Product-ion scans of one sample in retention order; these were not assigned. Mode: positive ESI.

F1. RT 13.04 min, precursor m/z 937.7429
(597.4854,2) (598.4969,2) (639.4977,4) (641.5180,2) (643.5010,2) (655.4892,6) (656.4940,3) (657.5120,2) (935.7316,37) (937.7455,100)

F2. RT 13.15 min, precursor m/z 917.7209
(146.9812,2) (319.2249,7) (597.4883,4) (598.4980,2) (599.5000,4) (621.4849,2) (637.4814,9) (638.4865,4) (721.4766,3) (780.5523,10) (781.5568,4) (782.5629,6) (783.5656,3) (917.7211,100)

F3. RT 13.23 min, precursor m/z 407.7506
(86.0981,58) (125.0003,70) (130.9998,26) (157.0154,28) (163.0157,100) (167.0123,29) (174.9897,44) (181.0252,28) (184.0736,62) (189.0048,60) (203.0207,23) (334.1691,31) (335.1678,46) (354.1938,24)

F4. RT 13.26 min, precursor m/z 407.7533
(86.0967,31) (124.9993,47) (163.0151,92) (184.0744,42) (189.0056,25) (255.0657,21) (333.1507,36) (335.1667,100) (336.1703,29) (337.1819,23) (351.1632,24) (352.1711,21) (353.1775,25) (355.1949,38)

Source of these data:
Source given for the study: food metagenome
Instrument: maXis
Preparation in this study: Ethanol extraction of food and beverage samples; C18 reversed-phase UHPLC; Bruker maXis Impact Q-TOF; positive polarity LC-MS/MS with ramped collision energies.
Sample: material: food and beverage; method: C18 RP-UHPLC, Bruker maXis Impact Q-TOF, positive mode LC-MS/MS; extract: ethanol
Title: Global Foodomics dataset 3500
